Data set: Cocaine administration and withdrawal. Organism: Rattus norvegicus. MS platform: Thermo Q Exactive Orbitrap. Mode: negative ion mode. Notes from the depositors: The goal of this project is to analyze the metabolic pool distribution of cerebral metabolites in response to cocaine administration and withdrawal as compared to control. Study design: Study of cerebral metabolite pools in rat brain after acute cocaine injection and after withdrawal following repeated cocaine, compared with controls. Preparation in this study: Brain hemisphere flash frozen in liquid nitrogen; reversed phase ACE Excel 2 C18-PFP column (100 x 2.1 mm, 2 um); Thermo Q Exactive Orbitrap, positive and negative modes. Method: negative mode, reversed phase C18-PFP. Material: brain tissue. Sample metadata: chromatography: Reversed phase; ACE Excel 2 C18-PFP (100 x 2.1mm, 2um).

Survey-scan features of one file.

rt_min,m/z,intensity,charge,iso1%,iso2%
4.08,158.2,2.4e6,1,9,1
4.08,157.3,5.2e5,-,-,-
4.08,355.1,6.2e4,1,24,9
4.08,156.3,8.6e4,-,-,-
4.11,487.3,9.4e5,1,27,5
4.11,243.3,2.7e5,1,5,-
4.11,509.3,1.1e5,1,30,8
4.11,975.4,1.1e5,1,45,18
4.11,997.4,6.4e4,1,49,21
4.13,283.2,2.2e5,1,17,2
4.14,594.3,4.6e4,1,20,7
4.18,444.3,1.0e5,1,29,-
4.22,446.3,3.9e4,1,26,-
4.26,804.1,4.5e4,1,24,-
4.31,549.5,3.9e4,1,30,9
4.40,285.2,4.5e5,1,19,3
4.40,142.2,4.4e4,-,-,-
4.40,307.2,4.0e4,1,17,-
4.46,309.2,8.5e4,1,19,13
4.46,444.2,5.5e4,1,34,-
4.46,471.3,4.9e4,1,30,-
4.52,471.3,7.8e4,1,25,9
4.53,333.3,1.9e5,1,19,6
4.61,157.1,5.3e4,1,16,-
4.62,335.2,7.6e4,1,20,12
4.63,239.2,3.9e4,1,16,-
4.66,293.2,6.1e5,1,19,3
4.66,377.0,4.6e4,1,29,-
4.67,311.2,9.0e5,1,18,3
4.67,155.2,8.6e4,-,-,-
4.67,333.2,7.8e4,1,28,-
4.67,416.9,4.3e4,1,16,-
4.68,243.2,1.5e5,1,13,2
4.70,305.1,6.5e4,1,18,-
4.71,335.2,5.1e4,1,20,-
4.72,364.2,3.7e4,1,25,-
4.73,422.3,4.4e4,1,29,-
4.80,359.3,4.0e4,1,23,-
4.81,379.9,1.1e5,1,32,-
4.81,382.0,6.5e4,1,22,21
4.82,422.2,1.0e5,1,26,12
4.86,999.8,4.2e4,-,-,-
4.86,857.2,4.0e4,-,-,-
4.86,313.3,3.5e5,1,22,2
4.87,277.2,6.9e4,1,19,3
4.89,361.3,6.7e4,1,31,-
4.89,397.2,4.8e4,1,26,-
4.91,190.3,5.9e6,1,10,1
4.91,189.4,1.5e6,-,-,-
4.91,241.2,3.9e5,1,17,5
4.91,188.4,1.7e5,-,-,-
4.91,215.2,5.2e4,1,22,-
4.93,171.1,5.6e4,1,9,-
4.93,297.2,4.2e4,1,14,19
4.94,422.3,8.5e4,1,24,11
4.98,412.9,4.2e4,-,-,-
4.99,514.4,8.6e4,1,26,11
4.99,497.2,3.9e4,1,33,27
5.00,422.3,4.5e4,-,-,-
5.01,243.2,2.5e5,1,14,-
5.01,241.2,2.8e5,1,14,-
5.02,407.4,6.9e5,1,27,4
5.02,837.6,1.1e5,1,56,17
5.02,491.1,9.4e4,1,35,9
5.02,815.3,7.2e4,1,46,19
5.02,267.2,5.4e4,1,23,-
5.03,279.2,6.3e4,1,15,-
5.04,223.2,8.2e4,1,12,-
5.05,243.3,9.2e5,1,14,-
5.06,293.3,5.8e4,-,-,-
5.06,316.2,5.3e4,-,-,-
5.07,221.2,2.0e6,1,14,-
5.07,269.2,3.3e5,1,18,-
5.08,277.2,5.6e5,1,17,-
5.08,197.2,1.5e5,1,12,-
5.08,255.2,1.2e5,1,20,-
5.08,317.2,9.1e4,-,-,-
5.08,327.3,8.8e4,1,21,-
5.08,194.1,5.1e4,-,-,-
5.10,249.2,2.3e5,1,20,-
5.13,241.2,1.3e5,1,18,-
5.13,659.3,7.7e4,1,34,-
5.13,317.1,2.3e5,1,20,-
5.14,271.2,6.3e5,1,17,3
5.14,635.3,4.0e5,1,30,6
5.14,295.2,2.4e5,1,16,-
5.14,657.3,1.7e5,1,28,-
5.15,267.2,9.6e4,1,25,-
5.15,319.3,4.5e4,1,29,-
5.16,223.2,2.3e6,1,15,-
5.16,391.3,8.0e4,1,26,11
5.17,247.2,1.2e7,1,16,2
5.17,211.2,2.4e5,1,14,-
5.17,494.8,2.2e5,-,-,-
5.17,292.9,1.2e5,1,21,-
5.17,199.2,1.3e6,1,12,1
5.18,661.3,2.8e5,1,37,11
5.18,683.3,1.2e5,1,39,-
5.19,285.3,5.4e4,-,-,-
5.19,445.2,6.7e4,1,35,16
